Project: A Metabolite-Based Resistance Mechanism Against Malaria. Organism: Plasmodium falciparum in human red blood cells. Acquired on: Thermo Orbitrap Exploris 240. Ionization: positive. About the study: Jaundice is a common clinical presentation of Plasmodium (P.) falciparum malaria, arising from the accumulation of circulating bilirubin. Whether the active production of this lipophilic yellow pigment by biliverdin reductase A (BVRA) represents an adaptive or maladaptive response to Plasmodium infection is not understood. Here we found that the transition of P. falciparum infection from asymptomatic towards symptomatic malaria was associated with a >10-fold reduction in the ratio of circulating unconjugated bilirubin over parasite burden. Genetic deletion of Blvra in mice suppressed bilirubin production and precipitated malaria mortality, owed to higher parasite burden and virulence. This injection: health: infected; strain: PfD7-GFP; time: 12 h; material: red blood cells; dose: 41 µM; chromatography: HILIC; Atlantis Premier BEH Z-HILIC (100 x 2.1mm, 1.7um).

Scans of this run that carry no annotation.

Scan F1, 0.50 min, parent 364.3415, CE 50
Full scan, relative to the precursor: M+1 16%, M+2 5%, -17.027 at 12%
52.0551, 94%; 56.3523, 80%; 94.7837, 82%; 143.0356, 100%; 315.3763, 91%

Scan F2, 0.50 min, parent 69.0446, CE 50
60.6631, 22%; 69.0447, 100%

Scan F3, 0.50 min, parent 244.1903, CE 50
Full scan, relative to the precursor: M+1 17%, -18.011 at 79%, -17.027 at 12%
64.4337, 92%; 142.4419, 100%

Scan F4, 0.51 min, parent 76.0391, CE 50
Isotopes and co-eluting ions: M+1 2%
40.9261, 25%; 55.8533, 22%; 76.0394, 100%

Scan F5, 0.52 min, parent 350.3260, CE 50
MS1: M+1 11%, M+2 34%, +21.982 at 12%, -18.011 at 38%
61.9471, 85%; 95.3187, 76%; 147.8645, 76%; 184.4792, 100%; 321.7002, 85%

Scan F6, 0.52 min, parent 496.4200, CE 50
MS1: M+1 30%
89.0600, 100%; 93.4292, 48%; 122.8150, 46%; 149.6372, 52%; 379.7146, 48%

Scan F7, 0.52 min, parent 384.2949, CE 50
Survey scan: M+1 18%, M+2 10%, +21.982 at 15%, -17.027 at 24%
51.0974, 80%; 58.7092, 76%; 64.5607, 78%; 89.6526, 85%; 102.8769, 76%; 222.2488, 100%; 313.4827, 79%; 316.6530, 86%; 364.8833, 73%

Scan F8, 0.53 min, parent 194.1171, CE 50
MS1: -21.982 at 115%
58.0651, 40%; 107.0493, 33%; 135.0439, 100%; 194.1177, 65%

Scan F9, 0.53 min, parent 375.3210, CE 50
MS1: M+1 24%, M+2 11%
54.5862, 85%; 64.5198, 90%; 72.6027, 93%; 118.7099, 100%; 214.2171, 89%; 244.6614, 93%; 330.5942, 82%

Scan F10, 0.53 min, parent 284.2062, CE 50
50.6990, 100%; 79.9504, 88%; 259.4148, 97%; 271.2313, 82%

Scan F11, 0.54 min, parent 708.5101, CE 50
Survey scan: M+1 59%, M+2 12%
131.1664, 12%; 327.0780, 46%; 383.1369, 50%; 439.2027, 55%; 492.7345, 10%; 495.2649, 100%; 551.3277, 85%; 607.3927, 44%

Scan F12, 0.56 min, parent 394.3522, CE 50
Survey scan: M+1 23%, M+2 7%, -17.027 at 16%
89.0595, 64%; 94.0711, 43%; 94.9406, 48%; 126.1639, 41%; 130.1180, 49%; 134.0963, 61%; 323.2548, 100%; 394.3484, 61%

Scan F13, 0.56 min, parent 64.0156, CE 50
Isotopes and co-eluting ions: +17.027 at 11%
41.7023, 81%; 48.6629, 100%

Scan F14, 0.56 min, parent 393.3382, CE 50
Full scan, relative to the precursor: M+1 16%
163.1818, 11%; 175.0367, 10%; 195.1472, 9%; 251.1669, 13%; 322.2525, 100%

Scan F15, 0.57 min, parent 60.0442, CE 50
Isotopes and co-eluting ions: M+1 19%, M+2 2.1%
42.0338, 1%; 43.0178, 35%; 60.0443, 100%

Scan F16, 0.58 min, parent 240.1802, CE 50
51.2498, 95%; 55.7064, 79%; 61.9958, 82%; 93.7869, 99%; 109.1105, 100%; 157.1129, 83%

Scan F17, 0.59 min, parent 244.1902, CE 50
51.4499, 87%; 82.0703, 85%; 105.3231, 92%; 134.0093, 100%; 160.5631, 94%

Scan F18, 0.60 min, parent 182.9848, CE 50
47.5066, 73%; 55.6456, 80%; 64.5410, 91%; 95.2418, 90%; 97.2955, 100%; 105.2483, 86%; 109.3299, 87%

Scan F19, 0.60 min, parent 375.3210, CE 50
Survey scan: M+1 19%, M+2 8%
56.2103, 71%; 65.1690, 85%; 122.5513, 74%; 156.6641, 72%; 177.6338, 100%; 182.5268, 85%; 314.6230, 86%

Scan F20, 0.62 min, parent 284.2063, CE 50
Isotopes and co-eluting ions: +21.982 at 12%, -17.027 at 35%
55.0210, 84%; 126.8514, 91%; 143.9914, 100%; 163.0826, 89%

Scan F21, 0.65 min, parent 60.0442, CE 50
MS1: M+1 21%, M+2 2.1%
42.0338, 1%; 43.0178, 36%; 60.0443, 100%

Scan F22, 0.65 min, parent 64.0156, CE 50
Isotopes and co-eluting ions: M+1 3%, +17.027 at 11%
51.8654, 84%; 60.5812, 100%

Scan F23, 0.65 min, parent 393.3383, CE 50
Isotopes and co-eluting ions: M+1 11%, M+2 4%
250.1616, 16%; 251.1686, 21%; 310.7415, 12%; 322.2521, 100%

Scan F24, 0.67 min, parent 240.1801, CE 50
85.4394, 83%; 190.5576, 100%; 196.8561, 95%

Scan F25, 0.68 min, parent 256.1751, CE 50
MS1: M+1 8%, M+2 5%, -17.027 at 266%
98.4836, 100%

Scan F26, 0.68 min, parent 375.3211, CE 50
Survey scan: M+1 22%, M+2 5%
66.5487, 80%; 115.3755, 86%; 186.7222, 89%; 324.9812, 100%

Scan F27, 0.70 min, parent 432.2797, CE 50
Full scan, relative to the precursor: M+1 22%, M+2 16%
153.8227, 71%; 204.0389, 83%; 279.7303, 93%; 291.2403, 97%; 330.9541, 87%; 336.1412, 100%; 369.2118, 85%

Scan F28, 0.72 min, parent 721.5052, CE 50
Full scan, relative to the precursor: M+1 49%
95.3028, 66%; 128.9180, 61%; 228.4281, 100%; 585.7576, 80%; 699.0900, 70%

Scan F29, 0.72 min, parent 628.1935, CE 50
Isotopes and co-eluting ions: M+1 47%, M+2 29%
73.0466, 100%; 91.0572, 26%; 225.0427, 67%; 225.1764, 21%; 281.0524, 25%; 283.0282, 34%; 285.0068, 34%; 348.0219, 20%; 355.0701, 60%; 361.0707, 20%

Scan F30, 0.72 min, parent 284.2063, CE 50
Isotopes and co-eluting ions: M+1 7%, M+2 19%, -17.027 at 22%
54.1289, 89%; 102.1280, 72%; 104.1261, 100%; 106.5239, 86%

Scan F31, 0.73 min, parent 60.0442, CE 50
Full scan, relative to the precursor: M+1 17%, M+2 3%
42.0337, 1%; 43.0178, 31%; 60.0443, 100%

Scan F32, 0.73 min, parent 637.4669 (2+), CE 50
133.0858, 100%; 157.8127, 57%; 162.1967, 61%; 460.3676, 55%; 461.9477, 53%; 997.8407, 52%

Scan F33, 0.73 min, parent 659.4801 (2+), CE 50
160.7172, 78%; 187.8334, 74%; 228.4341, 100%

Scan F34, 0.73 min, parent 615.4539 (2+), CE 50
133.0859, 100%; 152.4269, 50%; 228.7432, 41%; 444.4300, 46%; 1227.6219, 48%

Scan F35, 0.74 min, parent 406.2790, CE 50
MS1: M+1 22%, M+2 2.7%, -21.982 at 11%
105.2697, 78%; 129.0188, 100%; 179.5892, 84%; 389.5330, 76%

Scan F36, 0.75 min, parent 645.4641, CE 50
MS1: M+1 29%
71.0853, 32%; 85.1013, 31%; 89.0597, 100%; 133.0863, 53%; 248.7701, 26%

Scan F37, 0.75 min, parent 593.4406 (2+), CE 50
149.5024, 89%; 163.9820, 83%; 180.9349, 82%; 307.2934, 92%; 391.5071, 100%; 795.1191, 95%

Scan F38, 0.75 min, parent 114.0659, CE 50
44.0494, 91%; 86.0711, 12%; 114.0659, 100%

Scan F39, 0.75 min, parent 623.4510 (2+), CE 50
229.5887, 86%; 253.5831, 92%; 261.8455, 100%

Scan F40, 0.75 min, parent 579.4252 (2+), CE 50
125.8324, 83%; 133.0857, 100%; 159.2169, 84%; 160.5398, 79%; 167.3256, 89%; 203.5465, 69%; 207.2758, 87%; 303.2325, 80%; 319.6039, 87%

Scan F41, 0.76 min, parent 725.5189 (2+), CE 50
314.6873, 93%; 348.2028, 100%

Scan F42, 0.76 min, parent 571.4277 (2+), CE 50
133.0860, 100%; 187.2997, 68%; 231.4675, 79%; 330.4197, 66%

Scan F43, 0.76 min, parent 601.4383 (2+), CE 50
133.0861, 100%; 137.1296, 45%; 140.1302, 43%; 165.3999, 45%; 172.0511, 47%; 198.7414, 51%; 218.2340, 48%; 219.6262, 44%; 228.4289, 46%; 461.4016, 48%; 476.8064, 44%; 492.4596, 44%; 517.7518, 45%; 566.3123, 46%; 574.8098, 44%; 620.6597, 44%; 722.3316, 45%; 773.2170, 48%

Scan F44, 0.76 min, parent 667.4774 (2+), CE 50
272.6989, 100%; 374.3664, 89%; 758.0192, 100%; 882.7901, 94%

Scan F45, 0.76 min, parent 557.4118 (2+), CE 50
133.0857, 100%; 147.5666, 88%; 192.1087, 91%; 311.0386, 98%; 414.4955, 91%

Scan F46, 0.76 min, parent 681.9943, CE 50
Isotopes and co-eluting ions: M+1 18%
73.0283, 70%; 89.0598, 100%; 107.0424, 31%; 150.9452, 36%; 267.3123, 34%

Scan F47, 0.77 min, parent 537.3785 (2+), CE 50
277.9069, 93%; 344.2884, 77%; 347.8828, 79%; 392.4444, 80%; 679.3192, 100%

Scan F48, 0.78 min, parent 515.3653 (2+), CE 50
242.9783, 90%; 274.0404, 100%

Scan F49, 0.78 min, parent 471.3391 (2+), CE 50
133.0862, 100%; 296.4404, 72%; 629.4575, 85%

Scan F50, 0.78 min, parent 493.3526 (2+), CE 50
111.7764, 98%; 161.7636, 95%; 177.8183, 90%; 179.3564, 100%; 186.1335, 88%; 247.4253, 93%

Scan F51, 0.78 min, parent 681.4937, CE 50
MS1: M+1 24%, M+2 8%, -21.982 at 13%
89.0596, 100%; 121.8426, 39%; 191.2021, 39%; 255.1758, 48%; 644.4175, 44%

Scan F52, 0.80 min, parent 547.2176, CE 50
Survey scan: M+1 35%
60.5058, 81%; 69.2710, 83%; 260.1895, 82%; 295.1074, 100%; 313.4696, 89%

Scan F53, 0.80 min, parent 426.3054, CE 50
59.0490, 92%; 101.0594, 100%; 183.0021, 49%; 217.7589, 46%; 226.9722, 40%; 354.2910, 43%; 356.3999, 40%

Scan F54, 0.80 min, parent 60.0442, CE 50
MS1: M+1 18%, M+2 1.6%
42.0338, 1%; 43.0178, 36%; 60.0443, 100%

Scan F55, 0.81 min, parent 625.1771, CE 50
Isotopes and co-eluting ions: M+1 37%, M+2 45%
75.0549, 11%; 436.0581, 11%; 463.0911, 14%; 477.1063, 27%; 491.1204, 29%; 492.1284, 33%; 493.1338, 100%; 505.1356, 24%; 506.1458, 43%; 524.8408, 12%; 538.1452, 11%; 547.1472, 15%; 551.1446, 33%; 552.1477, 81%; 565.1580, 77%; 566.1636, 17%; 610.1541, 19%; 625.1764, 61%

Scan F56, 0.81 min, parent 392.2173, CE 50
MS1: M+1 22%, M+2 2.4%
241.0945, 86%; 241.9556, 77%; 283.1066, 100%; 315.1337, 80%; 359.3344, 76%

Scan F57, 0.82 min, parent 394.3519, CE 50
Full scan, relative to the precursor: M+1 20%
57.0697, 55%; 71.0852, 37%; 85.0381, 36%; 85.0932, 39%; 89.0597, 55%; 134.0976, 65%; 262.7542, 39%; 387.1252, 35%; 394.3462, 100%

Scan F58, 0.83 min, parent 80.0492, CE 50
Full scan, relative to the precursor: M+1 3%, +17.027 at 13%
80.0493, 100%

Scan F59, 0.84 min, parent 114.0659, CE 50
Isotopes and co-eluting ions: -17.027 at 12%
44.0494, 100%; 114.0660, 94%

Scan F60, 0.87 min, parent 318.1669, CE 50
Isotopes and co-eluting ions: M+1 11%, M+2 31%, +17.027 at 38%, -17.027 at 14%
51.9677, 45%; 55.0181, 68%; 62.9995, 100%; 69.0333, 79%; 111.0444, 56%; 135.1645, 38%; 272.1097, 73%; 300.1064, 93%
